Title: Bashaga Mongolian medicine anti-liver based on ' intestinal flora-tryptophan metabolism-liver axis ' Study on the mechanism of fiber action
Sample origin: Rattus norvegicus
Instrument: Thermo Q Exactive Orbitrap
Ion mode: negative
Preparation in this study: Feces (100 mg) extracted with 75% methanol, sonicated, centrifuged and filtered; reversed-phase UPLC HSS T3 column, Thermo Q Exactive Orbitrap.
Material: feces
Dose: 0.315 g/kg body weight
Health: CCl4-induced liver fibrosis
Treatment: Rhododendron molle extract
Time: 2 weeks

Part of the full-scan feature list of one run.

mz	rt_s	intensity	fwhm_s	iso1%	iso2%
266.0338	145	5.3e4	17	-	-
351.1156	145	5.1e4	10	-	-
165.0217	145	5.1e4	9	-	-
261.9291	145	5.0e4	9	-	-
224.0229	145	4.9e4	8	-	-
195.0327	145	4.8e4	26	-	-
261.9414	145	4.7e4	9	-	-
665.2143	145	4.4e4	9	-	-
319.1144	145	4.2e4	12	-	-
285.9421	145	4.1e4	12	-	-
503.1613	145	4.1e4	11	-	-
303.1197	145	3.9e4	11	-	-
194.0598	145	3.8e4	8	-	-
191.9964	145	3.8e4	13	-	-
233.0121	145	3.7e4	13	-	-
294.0289	145	3.7e4	12	-	-
250.0928	145	3.3e4	21	-	-
289.9366	145	3.3e4	11	-	-
317.0990	145	3.3e4	8	-	-
251.0770	147	2.9e5	14	9	-
331.0339	147	1.5e5	8	-	-
171.9460	147	1.4e5	10	-	-
262.1294	147	1.4e5	14	-	-
299.9578	147	1.3e5	6	-	-
305.0810	147	1.1e5	10	-	-
243.9677	147	1.1e5	6	-	-
305.1353	147	8.8e4	12	-	-
309.0397	147	7.6e4	10	-	-
172.0970	147	7.1e4	14	-	-
313.0330	147	4.7e4	10	-	-
149.0444	147	4.6e4	8	-	-
160.0605	147	4.3e4	8	-	-
261.1454	147	3.9e4	8	-	-
239.1146	147	3.6e4	8	-	-
220.0723	147	3.5e4	8	-	-
188.9484	149	5.7e4	10	-	-
116.9231	149	3.8e4	34	-	-
280.1036	151	1.5e5	12	-	-
205.0281	151	1.1e5	12	-	-
281.1253	151	8.4e4	10	-	-
191.0552	151	5.6e4	12	-	-
256.0034	151	3.7e4	10	-	-
275.1248	153	2.0e5	12	-	-
148.0426	153	1.7e5	10	-	-
118.9256	153	1.6e5	133	-	-
293.9740	153	1.3e5	10	-	-
174.0399	153	1.1e5	14	-	-
310.9641	153	5.4e4	8	-	-
236.9605	153	5.4e4	8	-	-
362.8753	153	5.3e4	65	-	-
511.1779	153	5.0e4	10	-	-
274.1197	153	4.1e4	15	-	-
236.0672	153	3.4e4	12	-	-
161.9126	155	4.2e5	14	-	-
122.0235	155	4.0e5	8	-	-
144.9223	155	3.1e5	54	-	-
137.0345	155	2.8e5	12	9	-
272.0887	155	2.7e5	14	10	-
221.9494	155	2.2e5	8	-	-
143.0451	155	1.6e5	10	-	-
204.1234	155	1.0e5	14	-	-
175.0715	155	9.1e4	12	-	-
132.0654	155	7.1e4	14	-	-
240.9235	155	6.7e4	8	-	-
951.3326	155	6.5e4	12	-	-
282.8662	155	5.8e4	8	-	-
284.9576	155	5.5e4	8	-	-
303.9355	155	5.4e4	8	-	-
217.8602	155	4.7e4	16	-	-
267.9549	155	4.6e4	8	-	-
224.8264	157	6.1e5	10	-	-
235.9257	157	5.7e5	18	-	-
207.9305	157	5.4e5	52	-	-
195.8101	157	5.0e5	10	-	-
249.8485	157	4.9e5	10	-	-
251.8455	157	3.3e5	10	-	-
216.8531	157	3.2e5	55	-	-
261.8508	157	2.1e5	16	-	-
252.9160	157	1.8e5	12	-	-
207.8360	157	1.5e5	8	-	-
224.9208	157	1.4e5	12	-	-
205.8389	157	1.4e5	8	-	-
225.9261	157	1.2e5	10	-	-
232.8582	157	1.2e5	8	-	-
145.9296	157	1.2e5	25	-	-
352.8535	157	1.1e5	12	-	-
203.8551	157	9.6e4	8	-	-
199.8503	157	8.1e4	50	-	-
262.8581	157	8.1e4	12	-	-
187.8497	157	6.9e4	50	-	-
163.9403	157	6.5e4	10	-	-
129.9351	157	6.5e4	63	-	-
148.9177	157	6.2e4	53	-	-
200.8581	157	5.8e4	10	-	-
259.8351	157	5.7e4	12	-	-
162.9127	157	5.2e4	10	-	-
159.8928	157	4.8e4	50	-	-
303.8867	157	4.6e4	8	-	-
173.8703	157	4.5e4	12	-	-
116.9316	157	4.3e4	8	-	-
119.9063	157	4.1e4	49	-	-
246.8637	157	4.0e4	10	-	-
218.8527	157	3.8e4	49	-	-
145.9225	157	3.8e4	53	-	-
233.9302	157	3.6e4	21	-	-
209.8331	157	3.5e4	8	-	-
369.8432	157	3.5e4	10	-	-
297.8269	157	3.5e4	8	-	-
262.8509	157	3.4e4	8	-	-
311.8516	157	3.3e4	17	-	-
171.9096	161	2.5e5	29	-	-
747.2671	161	1.5e5	15	-	-
132.9222	161	1.2e5	15	-	-
113.9250	161	7.6e4	35	-	-
127.0137	161	3.6e4	61	-	-
164.0568	163	6.3e5	6	-	-
257.9709	163	5.4e5	6	-	-
320.0444	163	5.3e5	8	-	-
236.0230	163	4.9e5	8	-	-
232.0822	163	4.5e5	14	-	-
147.0288	163	4.5e5	8	-	-
266.9462	163	4.2e5	6	-	-
179.0011	163	3.9e5	8	-	-
301.9972	163	3.9e5	6	-	-
237.0071	163	3.8e5	8	-	-
198.0877	163	3.8e5	8	-	-
217.0170	163	3.3e5	10	-	-
320.0984	163	3.3e5	8	-	-
326.0913	163	3.2e5	8	-	-
227.0226	163	3.1e5	8	-	-
222.0437	163	3.0e5	10	-	-
216.0984	163	3.0e5	8	-	-
289.1404	163	2.9e5	14	-	-
301.1040	163	2.9e5	10	-	-
324.1298	163	2.7e5	6	-	-
313.1405	163	2.7e5	10	-	-
253.0386	163	2.7e5	19	-	-
209.0119	163	2.6e5	14	-	-
129.0181	163	2.5e5	10	-	-
228.0985	163	2.5e5	12	-	-
225.0435	163	2.4e5	6	-	-
108.0190	163	2.3e5	6	-	-
260.0774	163	2.1e5	15	-	-
299.1359	163	2.1e5	6	-	-
276.1089	163	2.0e5	15	-	-
216.0507	163	2.0e5	10	-	-
270.1094	163	2.0e5	8	-	-
246.1092	163	2.0e5	6	-	-
302.1356	163	2.0e5	10	-	-
173.0922	163	1.9e5	8	-	-
243.0619	163	1.9e5	10	-	-
258.1094	163	1.9e5	10	-	-
239.0227	163	1.8e5	8	-	-
335.0916	163	1.7e5	8	-	-
266.0338	163	1.5e5	10	-	-
473.1513	163	1.5e5	8	-	-
201.0510	163	1.5e5	10	-	-
280.0495	163	1.4e5	8	-	-
193.0709	163	1.4e5	12	-	-
261.0071	163	1.3e5	6	-	-
300.1200	163	1.3e5	8	-	-
325.1140	163	1.3e5	14	-	-
243.0982	163	1.3e5	17	-	-
337.0704	163	1.3e5	10	-	-
360.1409	163	1.2e5	8	-	-
211.0276	163	1.2e5	10	-	-
305.0808	163	1.2e5	17	-	-
296.0806	163	1.2e5	10	-	-
190.0713	163	1.2e5	8	-	-
267.0179	163	1.2e5	14	-	-
242.1142	163	1.1e5	10	-	-
276.0728	163	1.0e5	17	-	-
187.0716	163	1.0e5	10	-	-
272.1253	163	9.9e4	8	-	-
246.1344	163	9.4e4	8	-	-
215.0668	163	9.0e4	12	-	-
169.0167	163	9.0e4	8	-	-
226.0829	163	8.7e4	14	-	-
328.1510	163	8.6e4	12	-	-
331.1511	163	8.4e4	19	-	-
519.1563	163	8.3e4	8	-	-
201.0398	163	8.1e4	21	-	-
190.0172	163	8.0e4	15	-	-
348.0395	163	8.0e4	12	-	-
154.0611	163	7.9e4	38	-	-
206.0121	163	7.8e4	10	-	-
360.1774	163	7.3e4	10	-	-
635.2026	163	6.8e4	15	-	-
242.9999	163	6.5e4	6	-	-
265.0931	163	6.1e4	8	-	-
202.1190	165	6.5e5	8	-	-
245.1140	165	5.1e5	15	-	-
274.0933	165	3.4e5	21	-	-
321.0284	165	3.2e5	10	-	-
281.0335	165	3.0e5	10	-	-
495.1829	165	2.7e5	8	-	-
307.0492	165	2.7e5	15	-	-
223.0277	165	2.6e5	14	-	-
248.0232	165	2.6e5	15	-	-
154.0499	165	2.4e5	10	-	-
